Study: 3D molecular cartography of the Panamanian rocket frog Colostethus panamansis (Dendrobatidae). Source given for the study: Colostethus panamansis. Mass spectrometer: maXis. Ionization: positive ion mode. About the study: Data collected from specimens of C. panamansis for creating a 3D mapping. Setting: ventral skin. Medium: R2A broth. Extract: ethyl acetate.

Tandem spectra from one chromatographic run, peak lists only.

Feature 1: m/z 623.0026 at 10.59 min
125.991 | 7
289.941 | 8
290.925 | 6
291.935 | 6
331.955 | 11
351.956 | 7
373.964 | 6
393.970 | 22
395.969 | 5
413.978 | 11
415.973 | 14
455.985 | 22
457.982 | 8
475.994 | 24
477.988 | 36
540.007 | 100
541.009 | 15
558.015 | 30

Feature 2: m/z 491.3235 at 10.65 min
106.063 | 8
107.060 | 8
121.038 | 34
123.043 | 7
137.043 | 8
139.049 | 100
140.051 | 7
163.149 | 7
203.118 | 7
209.194 | 7
222.147 | 7
377.344 | 7
444.358 | 13
445.348 | 8
447.351 | 7
473.343 | 17
474.351 | 7
489.447 | 13

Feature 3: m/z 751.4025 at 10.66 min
335.220 | 11
337.236 | 8
372.248 | 4
437.192 | 100
438.197 | 39
439.195 | 11
749.265 | 15

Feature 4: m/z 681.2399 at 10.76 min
143.074 | 24
155.054 | 26
193.132 | 24
194.114 | 26
259.131 | 28
301.176 | 38
335.232 | 29
352.211 | 33
437.191 | 71
499.270 | 25
517.522 | 27
545.270 | 32
562.950 | 24
589.253 | 33
591.270 | 100
592.269 | 46
635.275 | 29
678.445 | 27

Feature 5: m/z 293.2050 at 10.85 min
95.087 | 16
109.027 | 10
124.074 | 8
140.069 | 13
150.096 | 13
152.070 | 83
178.087 | 100
179.093 | 13
196.169 | 77
197.175 | 9
220.135 | 8
222.183 | 8
236.200 | 36
248.201 | 16
249.161 | 16
275.206 | 13
276.196 | 35
277.199 | 11

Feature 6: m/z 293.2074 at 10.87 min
98.062 | 6
109.029 | 9
119.087 | 8
124.078 | 8
140.069 | 19
152.071 | 100
153.073 | 22
178.087 | 64
179.090 | 17
194.117 | 8
196.169 | 48
208.207 | 7
230.190 | 8
232.204 | 8
236.199 | 34
237.199 | 12
275.206 | 8
276.199 | 23

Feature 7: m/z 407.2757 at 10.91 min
95.083 | 9
137.004 | 10
152.052 | 6
155.016 | 20
164.083 | 6
167.055 | 8
171.013 | 100
172.017 | 11
173.020 | 6
183.184 | 7
210.180 | 6
225.042 | 18
256.217 | 6
267.110 | 6
277.139 | 7
349.252 | 9
405.258 | 15
407.277 | 32

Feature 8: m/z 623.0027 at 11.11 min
248.976 | 6
269.936 | 6
287.945 | 5
289.944 | 10
309.958 | 7
331.957 | 11
351.957 | 10
353.957 | 7
393.968 | 25
413.979 | 21
415.974 | 13
455.987 | 19
457.981 | 7
475.993 | 25
477.987 | 42
540.006 | 100
541.005 | 16
558.015 | 28

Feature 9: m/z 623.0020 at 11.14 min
269.938 | 6
285.953 | 6
287.946 | 6
289.942 | 9
290.926 | 6
331.951 | 13
351.960 | 10
353.954 | 7
393.973 | 27
413.976 | 22
415.971 | 13
455.985 | 23
457.986 | 7
475.992 | 22
477.991 | 43
540.007 | 100
541.010 | 11
558.016 | 37

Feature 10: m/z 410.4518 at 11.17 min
109.099 | 69
137.009 | 74
144.045 | 71
156.006 | 77
168.076 | 71
171.014 | 78
187.118 | 66
195.089 | 68
206.122 | 77
209.096 | 65
217.100 | 85
224.126 | 73
227.040 | 86
300.057 | 69
301.057 | 100
311.127 | 64
390.202 | 68
408.311 | 96

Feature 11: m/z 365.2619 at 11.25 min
112.075 | 6
124.077 | 6
138.054 | 6
140.069 | 12
152.071 | 53
153.076 | 12
166.088 | 11
178.086 | 38
226.216 | 23
227.223 | 6
268.226 | 24
276.234 | 7
280.262 | 7
304.224 | 15
308.257 | 9
322.236 | 100
323.238 | 10
324.240 | 6

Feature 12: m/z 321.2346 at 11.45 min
112.077 | 18
122.060 | 17
124.074 | 14
138.052 | 16
140.072 | 14
152.070 | 100
178.086 | 63
179.089 | 14
192.102 | 14
206.117 | 17
207.175 | 19
224.200 | 47
264.231 | 26
265.232 | 22
293.258 | 20
304.230 | 28
305.231 | 20
319.225 | 19

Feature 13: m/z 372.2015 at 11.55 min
133.102 | 7
136.075 | 7
137.127 | 5
149.027 | 14
165.163 | 5
166.054 | 9
167.061 | 7
185.041 | 5
189.166 | 7
193.160 | 5
234.188 | 7
295.054 | 5
307.165 | 5
307.265 | 5
308.219 | 100
309.222 | 23
310.228 | 5
319.298 | 6

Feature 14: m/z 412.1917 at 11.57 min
149.134 | 9
152.033 | 13
169.084 | 7
173.009 | 14
174.973 | 8
188.034 | 30
229.078 | 7
236.091 | 14
307.266 | 7
321.189 | 8
330.204 | 100
331.207 | 21
348.213 | 26
368.253 | 9
374.238 | 9
394.195 | 35
395.204 | 8
410.470 | 9

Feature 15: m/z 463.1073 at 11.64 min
167.056 | 7
207.030 | 9
211.027 | 12
223.065 | 55
224.063 | 20
225.043 | 99
226.042 | 16
227.039 | 19
245.030 | 6
281.050 | 16
283.035 | 9
285.014 | 17
297.083 | 7
299.061 | 100
300.063 | 26
301.060 | 9
355.066 | 11
359.029 | 8

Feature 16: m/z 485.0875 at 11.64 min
106.074 | 16
171.031 | 19
223.063 | 40
224.067 | 27
225.058 | 81
226.040 | 38
227.036 | 49
228.034 | 17
229.027 | 18
249.136 | 13
283.050 | 28
287.012 | 13
299.059 | 47
300.061 | 51
301.058 | 100
302.061 | 47
303.055 | 14
375.097 | 24

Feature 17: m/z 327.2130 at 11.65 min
100.077 | 10
109.101 | 16
155.103 | 11
155.147 | 8
173.132 | 7
187.111 | 19
189.009 | 8
191.067 | 7
213.128 | 9
218.128 | 7
221.090 | 8
227.124 | 8
268.879 | 8
269.163 | 9
280.148 | 10
284.255 | 9
325.179 | 11
325.213 | 100

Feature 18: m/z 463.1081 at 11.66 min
125.014 | 14
161.144 | 14
167.050 | 14
208.027 | 20
211.027 | 36
220.105 | 15
223.063 | 56
224.060 | 18
225.042 | 100
226.043 | 23
227.020 | 26
245.032 | 19
266.990 | 14
281.052 | 33
283.029 | 23
299.061 | 84
300.063 | 42
418.179 | 21

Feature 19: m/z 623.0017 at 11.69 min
269.933 | 8
309.951 | 7
331.950 | 11
333.945 | 8
351.962 | 11
393.970 | 27
395.964 | 7
413.979 | 13
415.974 | 15
455.986 | 24
457.984 | 9
475.991 | 25
477.988 | 39
478.979 | 7
540.006 | 100
541.010 | 14
558.018 | 34
559.027 | 9

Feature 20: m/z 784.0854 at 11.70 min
100.074 | 29
129.057 | 30
169.082 | 36
190.874 | 28
227.130 | 32
229.104 | 100
243.147 | 28
286.163 | 68
390.296 | 29
421.211 | 42
456.230 | 29
533.280 | 29
554.018 | 41
571.503 | 34
596.530 | 29
653.284 | 36
781.516 | 37
782.535 | 44

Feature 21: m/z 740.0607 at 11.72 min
97.025 | 27
125.054 | 28
138.089 | 49
141.048 | 21
155.065 | 19
169.081 | 32
185.079 | 37
198.073 | 20
202.082 | 49
242.134 | 100
243.142 | 29
315.192 | 20
324.285 | 20
395.311 | 26
470.775 | 29
555.007 | 42
737.500 | 53
738.492 | 29

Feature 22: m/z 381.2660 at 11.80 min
126.094 | 24
138.077 | 13
166.088 | 16
191.128 | 15
203.166 | 15
234.113 | 57
236.135 | 16
251.097 | 14
263.130 | 21
265.111 | 13
279.174 | 19
291.170 | 100
292.173 | 19
321.236 | 22
323.122 | 35
331.265 | 14
336.226 | 93
337.225 | 27

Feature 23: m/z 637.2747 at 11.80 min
147.078 | 6
147.120 | 13
321.197 | 5
323.125 | 8
337.021 | 35
340.186 | 6
341.307 | 6
355.026 | 7
355.131 | 6
393.082 | 34
394.090 | 7
525.174 | 34
526.186 | 14
581.243 | 100
582.247 | 49
583.245 | 18
608.400 | 6
635.132 | 9

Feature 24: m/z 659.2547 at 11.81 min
123.045 | 80
127.147 | 45
157.089 | 63
160.035 | 56
197.152 | 49
222.137 | 58
223.097 | 58
267.121 | 100
323.198 | 57
327.138 | 68
355.217 | 62
359.190 | 52
415.283 | 50
582.241 | 99
613.244 | 57
639.301 | 49
657.245 | 45
657.466 | 56

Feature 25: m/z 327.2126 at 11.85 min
121.098 | 18
123.043 | 23
132.107 | 21
133.101 | 16
137.128 | 37
143.071 | 21
167.054 | 22
168.074 | 18
182.071 | 17
185.069 | 100
186.066 | 20
211.241 | 20
213.065 | 31
247.133 | 17
266.131 | 19
267.248 | 18
280.145 | 43
325.212 | 30

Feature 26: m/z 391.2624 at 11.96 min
107.049 | 78
109.113 | 61
128.154 | 59
139.111 | 49
142.133 | 59
157.085 | 54
159.123 | 49
179.089 | 54
188.090 | 53
189.092 | 54
205.123 | 46
251.117 | 50
275.117 | 100
299.065 | 51
335.234 | 57
348.228 | 70
374.217 | 68
389.229 | 67

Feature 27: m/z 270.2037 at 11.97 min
109.099 | 6
121.095 | 6
126.093 | 14
140.106 | 8
141.114 | 6
155.074 | 7
159.126 | 7
167.118 | 24
168.099 | 48
169.087 | 7
179.111 | 7
194.134 | 6
207.149 | 20
208.152 | 6
223.144 | 7
225.159 | 100
226.158 | 21
230.138 | 11

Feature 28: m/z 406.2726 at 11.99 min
137.006 | 14
171.009 | 22
171.136 | 14
172.075 | 9
203.177 | 9
224.126 | 9
256.013 | 9
274.210 | 17
277.182 | 9
293.208 | 100
294.205 | 24
347.186 | 14
351.176 | 10
361.210 | 13
367.270 | 10
369.296 | 9
404.277 | 29
404.325 | 15

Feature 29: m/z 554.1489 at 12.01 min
207.033 | 9
223.063 | 82
224.063 | 17
225.042 | 73
226.043 | 16
268.977 | 8
281.050 | 17
285.010 | 46
286.011 | 13
287.007 | 8
299.061 | 100
300.059 | 21
301.059 | 14
303.020 | 13
355.069 | 93
356.070 | 28
357.069 | 19
371.100 | 16

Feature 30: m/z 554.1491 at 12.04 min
223.064 | 95
224.064 | 14
225.043 | 86
226.042 | 13
227.038 | 12
267.000 | 13
281.050 | 14
285.009 | 53
286.010 | 14
299.061 | 100
300.061 | 24
301.059 | 17
303.021 | 18
355.070 | 92
356.070 | 29
357.067 | 16
371.102 | 13
373.082 | 11

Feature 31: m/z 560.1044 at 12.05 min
189.067 | 46
223.063 | 46
224.066 | 62
225.045 | 62
227.040 | 51
228.033 | 40
252.263 | 44
287.005 | 43
300.059 | 67
301.064 | 63
327.240 | 40
358.068 | 100
359.062 | 60
375.100 | 46
376.068 | 42
418.212 | 51
502.387 | 39
558.435 | 39

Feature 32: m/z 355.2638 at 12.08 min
110.091 | 57
114.088 | 62
121.062 | 54
123.083 | 51
206.191 | 66
207.100 | 50
209.110 | 100
223.128 | 61
237.109 | 69
251.027 | 61
277.023 | 51
281.150 | 69
286.216 | 80
307.165 | 55
308.134 | 55
310.206 | 60
311.189 | 83
336.240 | 86

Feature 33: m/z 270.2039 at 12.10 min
97.074 | 6
98.068 | 7
124.113 | 6
126.092 | 13
127.125 | 6
140.107 | 15
154.088 | 7
160.094 | 6
167.119 | 24
168.101 | 74
169.083 | 9
177.116 | 7
179.127 | 8
183.112 | 7
207.152 | 31
225.159 | 100
226.082 | 5
226.147 | 33

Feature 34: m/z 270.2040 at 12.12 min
140.105 | 12
141.117 | 4
167.068 | 4
167.117 | 18
168.100 | 34
169.108 | 6
207.149 | 13
225.160 | 100
226.159 | 15

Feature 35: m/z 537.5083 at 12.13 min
281.294 | 13
282.277 | 100
283.281 | 19
299.304 | 16

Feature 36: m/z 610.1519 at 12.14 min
167.054 | 37
221.085 | 11
239.095 | 66
240.096 | 15
281.052 | 15
285.009 | 54
286.014 | 9
299.062 | 58
300.062 | 11
303.020 | 13
344.985 | 8
355.069 | 100
356.073 | 29
357.062 | 14
373.080 | 6
415.038 | 11
418.995 | 21
419.995 | 10

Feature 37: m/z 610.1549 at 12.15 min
149.046 | 10
167.056 | 30
221.081 | 8
239.094 | 46
240.094 | 9
268.986 | 8
281.050 | 11
285.009 | 44
286.013 | 7
299.062 | 43
300.060 | 14
303.017 | 9
355.070 | 100
356.068 | 29
357.069 | 23
373.079 | 8
418.998 | 19
419.991 | 7

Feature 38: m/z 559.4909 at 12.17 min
109.102 | 72
111.026 | 80
161.130 | 88
215.148 | 70
227.026 | 81
235.157 | 72
276.213 | 82
307.182 | 72
313.291 | 71
335.064 | 70
358.069 | 100
370.285 | 76
397.815 | 72
415.350 | 68
425.283 | 73
509.255 | 68
520.328 | 72
557.273 | 84

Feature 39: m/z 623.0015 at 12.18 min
248.978 | 6
269.937 | 8
287.947 | 6
310.309 | 8
331.955 | 12
349.963 | 6
351.961 | 6
354.939 | 5
393.971 | 20
413.975 | 19
415.972 | 10
455.988 | 14
475.992 | 14
477.987 | 41
540.004 | 100
541.012 | 10
558.013 | 23
559.019 | 10

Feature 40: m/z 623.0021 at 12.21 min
269.932 | 8
291.939 | 7
310.310 | 7
331.952 | 20
333.949 | 9
351.959 | 12
352.941 | 7
393.973 | 22
413.974 | 7
414.955 | 7
415.965 | 14
455.989 | 30
475.990 | 34
477.990 | 40
478.978 | 9
540.008 | 100
541.004 | 15
558.018 | 32

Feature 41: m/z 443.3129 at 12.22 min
109.063 | 25
117.053 | 30
121.061 | 28
123.081 | 26
160.036 | 31
173.075 | 28
217.115 | 25
237.113 | 41
245.184 | 24
253.144 | 23
271.123 | 27
293.236 | 23
295.222 | 23
298.162 | 23
312.181 | 100
372.302 | 40
384.217 | 50
441.306 | 42

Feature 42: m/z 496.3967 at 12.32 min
109.039 | 7
123.039 | 10
133.092 | 9
158.061 | 19
164.064 | 9
185.110 | 6
193.083 | 10
211.026 | 8
227.020 | 12
235.130 | 6
245.232 | 6
249.061 | 6
253.100 | 6
283.168 | 8
311.146 | 7
409.148 | 6
442.829 | 8
494.567 | 100

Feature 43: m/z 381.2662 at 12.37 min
126.091 | 19
144.087 | 9
180.099 | 16
206.119 | 14
207.068 | 11
234.110 | 29
235.106 | 10
235.134 | 10
279.167 | 23
291.169 | 67
297.231 | 9
309.177 | 12
322.213 | 10
336.226 | 100
337.232 | 10
338.204 | 13
379.178 | 16
379.278 | 15

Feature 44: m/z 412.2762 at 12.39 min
109.032 | 43
125.102 | 51
177.089 | 39
219.169 | 34
223.096 | 46
224.091 | 42
224.993 | 43
237.108 | 39
237.151 | 36
256.173 | 43
297.290 | 34
333.306 | 36
348.209 | 40
353.200 | 36
376.311 | 100
377.315 | 40
409.403 | 37
410.269 | 60

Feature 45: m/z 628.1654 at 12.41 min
167.054 | 19
223.062 | 52
224.064 | 12
225.042 | 46
281.054 | 11
285.009 | 54
299.060 | 71
300.060 | 22
301.059 | 13
303.019 | 21
355.068 | 100
356.069 | 38
357.066 | 22
359.029 | 42
371.097 | 25
373.078 | 8
429.088 | 15
445.111 | 9

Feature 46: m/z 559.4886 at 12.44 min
109.099 | 5
136.062 | 6
138.073 | 4
198.084 | 5
229.113 | 4
255.119 | 10
283.115 | 4
285.050 | 4
292.204 | 4
299.055 | 5
309.136 | 5
309.169 | 4
368.225 | 5
443.399 | 100
444.408 | 19
445.394 | 7
461.413 | 7
557.423 | 5

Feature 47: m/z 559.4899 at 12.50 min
136.062 | 85
148.062 | 28
193.122 | 24
203.104 | 15
227.125 | 18
371.099 | 17
376.288 | 16
385.263 | 17
403.258 | 17
412.014 | 17
443.402 | 100
444.383 | 19
461.401 | 40
488.351 | 63
489.360 | 32
525.277 | 19
556.426 | 21
557.419 | 36

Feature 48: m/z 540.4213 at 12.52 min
123.041 | 8
133.106 | 7
137.096 | 7
149.100 | 7
210.129 | 7
218.120 | 8
227.085 | 8
282.277 | 100
283.281 | 35
284.287 | 16
299.304 | 18
300.303 | 12
325.162 | 7
327.202 | 10
463.278 | 9
486.314 | 8
537.528 | 9
538.525 | 10

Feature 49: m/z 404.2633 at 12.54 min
134.096 | 4
149.032 | 16
150.089 | 5
160.088 | 5
166.053 | 11
167.049 | 13
168.107 | 6
199.143 | 4
239.235 | 5
240.045 | 7
259.130 | 5
264.277 | 5
294.277 | 10
295.277 | 7
340.283 | 100
341.284 | 11
342.242 | 12
345.154 | 6

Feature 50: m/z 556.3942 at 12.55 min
95.087 | 7
136.061 | 100
137.062 | 5
148.063 | 15
179.068 | 5
204.123 | 14
223.063 | 5
224.065 | 5
225.044 | 13
253.101 | 5
286.007 | 5
299.062 | 5
300.062 | 6
355.071 | 12
356.078 | 6
443.412 | 5
488.357 | 56
489.362 | 19

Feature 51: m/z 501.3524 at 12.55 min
101.070 | 54
111.085 | 40
140.082 | 59
149.130 | 49
160.035 | 45
176.154 | 41
181.154 | 44
187.054 | 44
193.084 | 54
211.031 | 59
211.099 | 44
212.024 | 71
227.018 | 100
251.077 | 42
255.168 | 40
297.126 | 79
443.316 | 42
499.268 | 45

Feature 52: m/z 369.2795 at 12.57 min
101.069 | 39
116.066 | 37
129.098 | 40
132.077 | 33
139.041 | 57
176.115 | 33
207.095 | 33
209.080 | 37
279.176 | 38
292.084 | 47
301.173 | 100
309.107 | 38
311.196 | 83
319.157 | 38
322.209 | 44
342.158 | 37
349.192 | 36
352.274 | 40

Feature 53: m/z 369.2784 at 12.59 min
107.081 | 48
111.045 | 62
123.041 | 49
134.070 | 100
139.077 | 56
176.118 | 55
179.066 | 54
183.110 | 55
210.991 | 55
235.127 | 61
237.113 | 89
239.125 | 48
241.047 | 64
243.121 | 51
253.143 | 63
314.119 | 49
354.219 | 53
367.129 | 62

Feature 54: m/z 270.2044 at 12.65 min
98.062 | 16
126.092 | 5
140.108 | 28
150.093 | 5
167.117 | 17
168.102 | 59
169.095 | 7
207.150 | 24
224.124 | 5
225.158 | 100
226.144 | 31
227.160 | 9

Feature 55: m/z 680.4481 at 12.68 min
253.141 | 6
439.203 | 25
440.215 | 10
474.258 | 7
495.203 | 6
495.263 | 100
496.271 | 17
497.272 | 6
551.327 | 87
552.334 | 23
553.345 | 6
607.387 | 96
608.393 | 21
663.450 | 36
664.460 | 18
665.452 | 9
677.404 | 6
677.463 | 6

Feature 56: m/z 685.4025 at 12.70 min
132.985 | 57
167.051 | 48
169.047 | 52
211.088 | 53
222.106 | 51
309.163 | 52
315.300 | 53
355.079 | 51
370.267 | 46
479.232 | 44
496.261 | 100
497.279 | 66
545.301 | 51
608.390 | 88
609.380 | 70
665.448 | 66
681.263 | 49
682.281 | 72

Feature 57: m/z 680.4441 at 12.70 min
439.205 | 19
440.201 | 11
495.206 | 6
495.264 | 100
496.269 | 34
497.266 | 5
551.326 | 89
552.332 | 22
607.394 | 57
608.395 | 27
609.394 | 6
663.451 | 32
664.454 | 12

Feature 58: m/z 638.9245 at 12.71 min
117.092 | 71
119.098 | 19
175.131 | 100
186.129 | 29
194.062 | 17
203.129 | 30
223.172 | 17
233.177 | 44
262.196 | 16
269.073 | 16
291.204 | 23
327.344 | 19
331.217 | 20
389.241 | 19
429.277 | 27
621.423 | 20
637.334 | 21
637.398 | 20

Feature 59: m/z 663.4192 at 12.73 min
123.045 | 9
136.070 | 6
164.077 | 7
167.030 | 6
195.102 | 7
251.126 | 9
261.184 | 6
383.139 | 8
426.986 | 6
439.202 | 29
440.205 | 12
495.266 | 100
496.274 | 34
551.322 | 44
552.336 | 13
607.390 | 43
608.396 | 13
661.446 | 6

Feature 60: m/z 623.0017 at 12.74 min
290.007 | 9
290.920 | 9
331.952 | 17
351.962 | 11
353.955 | 10
354.947 | 8
393.969 | 16
413.997 | 9
415.970 | 15
416.963 | 9
455.983 | 12
457.985 | 10
475.993 | 16
477.986 | 44
478.979 | 9
540.009 | 100
541.011 | 14
558.023 | 27

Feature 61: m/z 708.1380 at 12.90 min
223.063 | 41
224.065 | 28
225.062 | 45
299.061 | 42
300.063 | 28
301.059 | 58
355.066 | 68
356.068 | 76
357.067 | 100
358.067 | 87
361.029 | 57
362.026 | 33
372.101 | 39
373.104 | 75
374.098 | 41
430.086 | 26
431.088 | 47
432.086 | 48

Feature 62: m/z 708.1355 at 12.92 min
224.062 | 23
225.045 | 28
225.068 | 34
285.009 | 25
286.011 | 28
287.006 | 52
299.063 | 45
300.062 | 48
301.058 | 53
355.069 | 33
356.072 | 60
357.071 | 100
358.064 | 44
359.024 | 27
360.031 | 28
361.027 | 33
371.097 | 26
431.094 | 24

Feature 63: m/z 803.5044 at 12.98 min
301.142 | 12
413.266 | 100
414.270 | 24

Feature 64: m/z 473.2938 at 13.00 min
147.119 | 4
249.066 | 19
250.074 | 6
253.053 | 4
305.130 | 38
306.137 | 5
324.201 | 5
347.172 | 7
361.192 | 100
362.199 | 10
380.244 | 4
410.260 | 6
412.236 | 5
413.253 | 6
414.273 | 5
417.252 | 14
471.325 | 16
471.357 | 10

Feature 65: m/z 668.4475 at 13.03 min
117.091 | 100
165.052 | 23
165.090 | 26
175.134 | 76
186.122 | 59
215.140 | 46
233.175 | 49
251.033 | 24
277.106 | 33
281.180 | 23
291.213 | 32
313.204 | 33
371.246 | 28
374.316 | 23
390.253 | 30
409.149 | 24
423.284 | 24
430.297 | 29

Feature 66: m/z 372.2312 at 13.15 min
131.008 | 11
135.079 | 10
149.134 | 8
159.120 | 8
173.084 | 10
192.075 | 11
195.151 | 11
209.990 | 9
245.033 | 10
271.214 | 8
281.171 | 10
287.127 | 10
293.062 | 9
312.197 | 9
316.191 | 11
334.203 | 9
353.254 | 9
370.235 | 100

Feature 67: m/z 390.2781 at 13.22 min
111.081 | 41
123.080 | 100
129.120 | 55
145.111 | 39
149.023 | 74
154.080 | 41
169.085 | 49
235.056 | 51
237.101 | 38
273.118 | 47
282.189 | 38
346.159 | 39

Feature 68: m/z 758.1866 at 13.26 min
167.056 | 49
225.043 | 24
226.042 | 11
239.095 | 47
281.048 | 14
299.059 | 100
300.064 | 26
301.058 | 13
341.017 | 19
355.067 | 33
356.070 | 18
359.028 | 67
360.028 | 24
415.038 | 30
417.034 | 12
429.083 | 21
503.105 | 33
504.108 | 14

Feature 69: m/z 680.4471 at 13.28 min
227.200 | 4
316.999 | 5
383.141 | 8
439.204 | 27
440.207 | 6
495.264 | 93
496.266 | 30
497.272 | 7
551.325 | 100
552.332 | 33
553.335 | 10
607.389 | 72
608.397 | 28
609.397 | 9
663.454 | 58
664.463 | 24
665.451 | 5

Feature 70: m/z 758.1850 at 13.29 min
149.040 | 15
167.055 | 48
168.053 | 16
225.042 | 21
239.092 | 44
281.053 | 15
299.061 | 100
300.068 | 24
301.056 | 18
355.071 | 34
356.074 | 15
359.026 | 41
360.029 | 24
361.029 | 20
415.034 | 27
416.040 | 13
429.090 | 17
503.116 | 15

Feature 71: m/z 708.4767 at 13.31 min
439.198 | 15
495.264 | 55
496.261 | 17
551.270 | 7
551.327 | 100
552.332 | 16
553.336 | 5
607.383 | 56
608.390 | 45
609.408 | 4
663.451 | 69
664.458 | 24
665.458 | 7
705.488 | 4
708.469 | 6

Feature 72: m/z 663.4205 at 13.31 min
383.148 | 9
439.204 | 43
440.202 | 17
495.264 | 100
496.270 | 28
497.267 | 5
551.325 | 60
552.327 | 26
553.336 | 6
607.386 | 32
608.389 | 11
609.400 | 5
660.472 | 12
661.489 | 5

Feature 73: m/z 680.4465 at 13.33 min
383.140 | 4
439.203 | 24
440.207 | 4
495.265 | 99
496.267 | 29
497.271 | 4
551.327 | 100
552.329 | 38
553.336 | 7
607.389 | 73
608.391 | 35
609.399 | 9
663.453 | 37
664.455 | 18
665.460 | 5

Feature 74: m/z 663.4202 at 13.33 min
383.141 | 7
384.145 | 4
439.201 | 32
440.204 | 8
495.265 | 100
496.269 | 28
551.327 | 62
552.329 | 18
607.389 | 26
608.399 | 10
